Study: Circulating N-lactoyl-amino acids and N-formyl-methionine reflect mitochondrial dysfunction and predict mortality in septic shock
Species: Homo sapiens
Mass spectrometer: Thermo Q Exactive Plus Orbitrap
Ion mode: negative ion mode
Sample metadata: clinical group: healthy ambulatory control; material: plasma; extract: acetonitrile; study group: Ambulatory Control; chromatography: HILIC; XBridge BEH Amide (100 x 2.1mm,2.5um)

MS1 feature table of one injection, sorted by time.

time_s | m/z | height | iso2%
274 | 120.996 | 1.5e5 | -
274 | 203.037 | 1.4e5 | -
274 | 207.999 | 1.2e5 | -
274 | 173.026 | 1.0e5 | -
274 | 322.009 | 9.8e4 | -
274 | 305.023 | 9.6e4 | -
274 | 270.040 | 9.4e4 | -
274 | 232.026 | 7.8e4 | -
274 | 278.093 | 6.4e4 | -
274 | 176.036 | 6.3e4 | -
274 | 312.050 | 6.2e4 | -
274 | 157.037 | 5.8e4 | -
274 | 155.046 | 4.8e4 | -
274 | 394.053 | 4.4e4 | -
274 | 336.011 | 3.4e4 | -
274 | 339.141 | 3.4e4 | -
274 | 352.043 | 3.3e4 | -
275 | 260.023 | 7.9e5 | -
275 | 222.098 | 5.5e5 | -
275 | 102.020 | 4.7e5 | -
275 | 282.005 | 3.3e5 | -
275 | 82.030 | 2.2e5 | -
275 | 340.125 | 2.1e5 | -
275 | 285.094 | 1.7e5 | -
275 | 145.014 | 1.1e5 | -
275 | 365.120 | 1.0e5 | -
275 | 290.068 | 9.3e4 | -
275 | 176.994 | 7.8e4 | -
275 | 194.046 | 7.5e4 | -
275 | 363.123 | 6.7e4 | -
275 | 201.038 | 5.7e4 | -
275 | 223.009 | 5.0e4 | -
275 | 321.998 | 4.7e4 | -
275 | 322.040 | 4.6e4 | -
275 | 262.019 | 3.6e4 | -
276 | 235.098 | 4.7e5 | -
276 | 181.009 | 4.6e5 | -
276 | 257.080 | 3.3e5 | -
276 | 246.981 | 2.8e5 | -
276 | 132.030 | 2.1e5 | -
276 | 259.013 | 1.3e5 | -
276 | 372.097 | 1.1e5 | -
276 | 311.061 | 4.2e4 | -
276 | 140.035 | 3.2e4 | -
277 | 255.088 | 8.3e5 | -
277 | 157.025 | 5.2e5 | -
277 | 171.041 | 3.6e5 | -
277 | 113.036 | 2.6e5 | -
277 | 371.149 | 2.2e5 | -
277 | 132.996 | 1.3e5 | -
277 | 352.177 | 9.7e4 | -
277 | 211.001 | 8.3e4 | -
277 | 299.098 | 6.1e4 | -
277 | 152.007 | 3.1e4 | -
279 | 244.032 | 1.7e5 | -
279 | 113.061 | 1.6e5 | -
279 | 286.079 | 1.6e5 | -
279 | 265.123 | 1.6e5 | -
279 | 334.127 | 1.4e5 | -
279 | 215.104 | 1.3e5 | -
279 | 152.048 | 1.0e5 | -
279 | 187.109 | 8.0e4 | -
279 | 159.078 | 7.3e4 | -
279 | 296.099 | 7.1e4 | -
279 | 157.050 | 6.9e4 | -
279 | 339.110 | 5.1e4 | -
279 | 307.084 | 4.9e4 | -
279 | 116.018 | 3.8e4 | -
279 | 118.051 | 3.8e4 | -
279 | 166.018 | 3.6e4 | -
279 | 180.952 | 3.6e4 | -
279 | 154.045 | 3.5e4 | -
279 | 225.055 | 3.4e4 | -
279 | 197.093 | 3.2e4 | -
280 | 99.007 | 6.9e5 | -
280 | 94.981 | 5.0e5 | -
280 | 202.109 | 3.9e5 | -
280 | 119.017 | 3.5e5 | -
280 | 141.067 | 3.3e5 | -
280 | 199.059 | 2.5e5 | -
280 | 100.986 | 2.4e5 | -
280 | 102.056 | 2.4e5 | -
280 | 283.030 | 2.1e5 | -
280 | 178.072 | 2.1e5 | -
280 | 156.053 | 1.9e5 | -
280 | 198.114 | 1.8e5 | -
280 | 173.057 | 1.6e5 | -
280 | 164.978 | 1.0e5 | -
280 | 142.996 | 9.9e4 | -
280 | 145.062 | 9.7e4 | -
280 | 182.989 | 9.7e4 | -
280 | 154.062 | 8.3e4 | -
280 | 144.975 | 8.0e4 | -
280 | 160.007 | 7.7e4 | -
280 | 76.970 | 7.7e4 | -
280 | 173.082 | 6.6e4 | -
280 | 399.136 | 6.2e4 | -
280 | 185.076 | 6.1e4 | -
280 | 326.125 | 6.0e4 | -
280 | 196.994 | 5.9e4 | -
280 | 217.119 | 5.6e4 | -
280 | 210.077 | 5.6e4 | -
280 | 282.057 | 5.3e4 | -
280 | 282.034 | 5.1e4 | -
280 | 340.071 | 5.1e4 | -
280 | 192.088 | 4.5e4 | -
280 | 332.145 | 4.5e4 | -
280 | 325.077 | 4.5e4 | -
280 | 118.952 | 4.3e4 | -
280 | 321.130 | 3.9e4 | -
280 | 128.010 | 3.9e4 | -
280 | 446.182 | 3.8e4 | -
280 | 122.036 | 3.3e4 | -
280 | 80.012 | 3.1e4 | -
280 | 114.980 | 2.7e4 | -
281 | 103.004 | 5.8e5 | -
281 | 213.113 | 1.2e5 | -
281 | 331.070 | 7.5e4 | -
281 | 141.023 | 4.6e4 | -
281 | 141.012 | 4.3e4 | -
281 | 209.067 | 4.0e4 | -
281 | 159.066 | 3.8e4 | -
281 | 156.998 | 3.3e4 | -
281 | 192.030 | 3.1e4 | -
281 | 134.036 | 2.9e4 | -
282 | 209.057 | 1.5e5 | -
282 | 221.951 | 1.1e5 | -
282 | 346.038 | 9.9e4 | -
282 | 223.050 | 3.6e4 | -
282 | 225.088 | 3.4e4 | -
282 | 153.017 | 2.7e4 | -
283 | 286.017 | 2.1e5 | -
283 | 266.014 | 2.0e5 | -
283 | 469.056 | 1.9e5 | -
283 | 226.058 | 1.5e5 | -
283 | 244.006 | 1.5e5 | -
283 | 111.031 | 1.5e5 | -
283 | 241.988 | 1.2e5 | -
283 | 173.093 | 9.1e4 | -
283 | 368.020 | 8.9e4 | -
283 | 225.996 | 6.9e4 | -
283 | 198.000 | 4.2e4 | -
283 | 106.986 | 3.4e4 | -
285 | 504.132 | 2.5e5 | -
285 | 112.015 | 2.3e5 | -
285 | 403.122 | 2.1e5 | -
285 | 201.113 | 1.3e5 | -
285 | 142.087 | 1.1e5 | -
285 | 199.098 | 7.4e4 | -
285 | 284.052 | 5.3e4 | -
285 | 178.062 | 3.3e4 | -
285 | 181.000 | 3.1e4 | -
285 | 189.077 | 2.9e4 | -
286 | 262.070 | 4.3e5 | -
286 | 214.102 | 3.6e5 | -
286 | 202.049 | 1.2e5 | -
286 | 297.146 | 8.4e4 | -
286 | 106.044 | 7.4e4 | -
286 | 107.050 | 7.3e4 | -
286 | 183.378 | 6.2e4 | -
286 | 343.187 | 4.8e4 | -
286 | 914.174 | 4.4e4 | -
286 | 278.044 | 4.4e4 | -
286 | 166.013 | 3.2e4 | -
286 | 84.020 | 2.7e4 | -
287 | 385.088 | 7.6e5 | -
287 | 468.171 | 5.3e5 | -
287 | 403.027 | 3.6e5 | -
287 | 111.031 | 3.5e5 | -
287 | 122.000 | 2.4e5 | -
287 | 590.109 | 2.3e5 | -
287 | 322.065 | 2.2e5 | -
287 | 673.192 | 2.1e5 | -
287 | 383.122 | 1.3e5 | -
287 | 305.039 | 1.1e5 | -
287 | 163.040 | 1.0e5 | -
287 | 181.064 | 8.1e4 | -
287 | 467.091 | 8.0e4 | -
287 | 466.206 | 7.8e4 | -
287 | 238.025 | 7.3e4 | -
287 | 129.092 | 6.4e4 | -
287 | 200.986 | 6.4e4 | -
287 | 588.144 | 5.7e4 | -
287 | 135.030 | 4.1e4 | -
287 | 119.050 | 4.1e4 | -
287 | 199.072 | 3.9e4 | -
287 | 208.061 | 3.7e4 | -
287 | 213.096 | 3.7e4 | -
287 | 150.056 | 3.6e4 | -
287 | 236.002 | 3.3e4 | -
287 | 158.939 | 3.3e4 | -
287 | 114.936 | 2.9e4 | -
288 | 608.048 | 3.2e5 | -
288 | 797.096 | 3.2e5 | -
288 | 360.130 | 2.0e5 | -
288 | 84.951 | 1.9e5 | -
288 | 140.023 | 1.6e5 | -
288 | 217.083 | 1.3e5 | -
288 | 267.010 | 1.2e5 | -
288 | 166.003 | 1.2e5 | -
288 | 324.073 | 1.0e5 | -
288 | 541.266 | 8.5e4 | -
288 | 407.070 | 7.6e4 | -
288 | 813.069 | 7.4e4 | -
288 | 401.062 | 6.8e4 | -
288 | 277.074 | 5.9e4 | -
288 | 339.056 | 5.3e4 | -
288 | 410.148 | 5.0e4 | -
288 | 280.084 | 4.2e4 | -
288 | 405.104 | 4.1e4 | -
288 | 119.025 | 3.3e4 | -
288 | 379.069 | 3.0e4 | -
288 | 384.066 | 2.8e4 | -
288 | 171.020 | 2.7e4 | -
289 | 264.035 | 4.9e5 | -
289 | 239.991 | 2.9e5 | -
289 | 409.035 | 1.7e5 | -
289 | 445.012 | 1.5e5 | -
289 | 171.066 | 1.4e5 | -
289 | 281.957 | 1.0e5 | -
289 | 426.972 | 8.0e4 | -
289 | 182.006 | 7.3e4 | -
289 | 344.073 | 6.6e4 | -
289 | 329.088 | 6.5e4 | -
289 | 447.009 | 5.2e4 | -
289 | 239.092 | 4.1e4 | -
289 | 472.031 | 4.0e4 | -
289 | 135.971 | 3.5e4 | -
289 | 650.032 | 3.1e4 | -
289 | 233.155 | 2.8e4 | -
290 | 146.082 | 7.1e5 | -
290 | 561.155 | 5.1e5 | -
290 | 534.050 | 4.4e5 | -
290 | 339.092 | 2.8e5 | -
290 | 182.113 | 1.9e5 | -
290 | 194.906 | 1.8e5 | -
290 | 404.990 | 1.3e5 | -
290 | 221.951 | 9.5e4 | -
290 | 165.023 | 8.7e4 | -
290 | 181.951 | 8.2e4 | -
290 | 115.921 | 7.5e4 | -
290 | 338.088 | 6.8e4 | -
290 | 299.968 | 5.0e4 | -
290 | 361.007 | 4.1e4 | -
290 | 138.020 | 3.2e4 | -
290 | 187.061 | 2.7e4 | -
292 | 476.025 | 4.7e5 | -
292 | 134.028 | 3.9e5 | -
292 | 296.135 | 1.5e5 | -
292 | 346.966 | 1.4e5 | -
292 | 327.063 | 1.1e5 | -
292 | 136.007 | 9.3e4 | -
292 | 197.082 | 9.1e4 | -
292 | 351.010 | 8.1e4 | -
292 | 106.041 | 7.6e4 | -
292 | 411.032 | 6.8e4 | -
292 | 333.057 | 4.9e4 | -
292 | 152.996 | 4.5e4 | -
292 | 204.088 | 4.3e4 | -
292 | 208.935 | 4.0e4 | -
293 | 307.047 | 5.4e5 | -
293 | 198.075 | 4.1e5 | -
293 | 134.895 | 3.9e5 | -
293 | 124.002 | 3.9e5 | -
293 | 156.053 | 2.2e5 | -
293 | 144.066 | 1.9e5 | -
293 | 200.968 | 1.5e5 | -
293 | 156.064 | 1.2e5 | -
293 | 145.014 | 1.1e5 | -
293 | 124.053 | 1.1e5 | -
293 | 112.937 | 7.8e4 | -
293 | 601.040 | 7.7e4 | -
293 | 80.965 | 7.0e4 | -
293 | 84.046 | 6.5e4 | -
293 | 491.999 | 6.1e4 | -
293 | 212.060 | 4.3e4 | -
293 | 123.020 | 3.2e4 | -
294 | 521.033 | 5.1e5 | -
294 | 418.001 | 5.0e5 | -
294 | 499.052 | 4.6e5 | -
294 | 543.015 | 4.2e5 | -
294 | 74.025 | 3.0e5 | -
294 | 227.961 | 2.6e5 | -
294 | 564.997 | 2.1e5 | -
294 | 396.019 | 1.7e5 | -
294 | 326.109 | 1.5e5 | -
294 | 345.097 | 1.4e5 | -
294 | 136.891 | 1.4e5 | -
294 | 668.030 | 1.3e5 | -
294 | 624.066 | 1.3e5 | -
294 | 523.028 | 1.3e5 | -
294 | 257.078 | 1.2e5 | -
294 | 285.095 | 9.6e4 | -
294 | 210.038 | 9.2e4 | -
294 | 334.095 | 8.0e4 | -
294 | 690.012 | 7.5e4 | -
294 | 278.981 | 7.1e4 | -
294 | 189.040 | 6.6e4 | -
294 | 150.017 | 6.5e4 | -
294 | 579.058 | 6.3e4 | -
294 | 343.995 | 6.1e4 | -
294 | 545.012 | 5.7e4 | -
294 | 223.933 | 5.3e4 | -
294 | 711.994 | 4.9e4 | -
294 | 338.052 | 4.7e4 | -
294 | 135.895 | 4.2e4 | -
294 | 108.020 | 3.7e4 | -
294 | 144.057 | 3.0e4 | -
294 | 293.043 | 3.0e4 | -
294 | 94.030 | 2.8e4 | -
295 | 235.098 | 4.1e5 | 14
295 | 97.041 | 2.9e5 | -
295 | 286.978 | 2.5e5 | -
295 | 164.000 | 2.3e5 | -
295 | 275.032 | 2.0e5 | -
295 | 174.077 | 1.5e5 | -
295 | 482.124 | 1.1e5 | -
295 | 433.974 | 9.0e4 | -
295 | 310.997 | 8.5e4 | -
295 | 338.109 | 8.3e4 | -
295 | 246.003 | 7.3e4 | -
295 | 580.971 | 5.5e4 | -
295 | 223.098 | 5.1e4 | -
295 | 123.902 | 5.1e4 | -
295 | 302.000 | 5.0e4 | -
295 | 316.045 | 4.9e4 | -
295 | 374.037 | 4.9e4 | -
295 | 135.045 | 4.1e4 | -
295 | 187.097 | 3.9e4 | -
295 | 136.991 | 3.7e4 | -
295 | 283.063 | 3.4e4 | -
295 | 121.992 | 2.8e4 | -
296 | 96.021 | 5.2e5 | -
296 | 185.057 | 2.2e5 | -
296 | 334.081 | 1.8e5 | -
296 | 208.985 | 1.4e5 | -
296 | 197.045 | 1.3e5 | -
296 | 357.110 | 1.1e5 | -
296 | 353.007 | 9.8e4 | -
296 | 297.972 | 7.9e4 | -
296 | 189.092 | 7.6e4 | -
296 | 145.050 | 7.2e4 | -
296 | 175.018 | 5.9e4 | -
296 | 207.990 | 5.7e4 | -
296 | 183.963 | 5.6e4 | -
296 | 328.962 | 4.0e4 | -
296 | 310.009 | 3.7e4 | -
296 | 194.026 | 3.5e4 | -
296 | 134.036 | 2.8e4 | -
298 | 169.062 | 8.0e5 | -
298 | 452.138 | 1.9e5 | -
298 | 181.966 | 1.5e5 | -
298 | 292.140 | 1.3e5 | -
298 | 474.120 | 1.2e5 | -
298 | 192.029 | 9.9e4 | -
298 | 158.989 | 5.7e4 | -
298 | 221.984 | 5.0e4 | -
298 | 100.986 | 4.6e4 | -
299 | 102.056 | 4.3e5 | -
299 | 118.041 | 3.2e5 | -
299 | 293.069 | 3.1e5 | -
299 | 158.119 | 2.6e5 | -
299 | 202.109 | 1.5e5 | -
299 | 409.126 | 1.2e5 | -
299 | 98.036 | 3.0e4 | -
300 | 124.002 | 5.3e5 | -
300 | 299.089 | 2.6e5 | -
300 | 245.043 | 2.4e5 | -
300 | 116.972 | 1.8e5 | -
300 | 78.986 | 9.9e4 | -
300 | 262.130 | 8.2e4 | -
300 | 370.017 | 4.4e4 | -
301 | 103.004 | 7.6e5 | -
301 | 128.072 | 6.3e5 | -
301 | 261.028 | 5.1e5 | -
301 | 193.018 | 3.7e5 | -
301 | 142.051 | 2.4e5 | -
301 | 213.113 | 1.7e5 | -
301 | 288.014 | 1.4e5 | -
301 | 245.139 | 1.4e5 | -
301 | 332.130 | 1.3e5 | -
301 | 493.135 | 1.2e5 | -
301 | 108.030 | 1.2e5 | -
301 | 313.115 | 1.1e5 | -
301 | 442.193 | 9.8e4 | -
301 | 355.146 | 8.5e4 | -
302 | 366.117 | 8.2e5 | -
302 | 285.083 | 8.2e5 | -
302 | 187.072 | 8.1e5 | -
302 | 291.103 | 7.1e5 | -
302 | 125.007 | 6.6e5 | -
302 | 210.088 | 6.3e5 | -
302 | 278.062 | 3.9e5 | -
302 | 326.146 | 3.9e5 | -
302 | 122.028 | 3.3e5 | -
302 | 125.004 | 3.2e5 | -
302 | 332.166 | 3.1e5 | -
302 | 302.092 | 3.0e5 | -
302 | 353.157 | 2.8e5 | -
302 | 264.035 | 2.8e5 | -
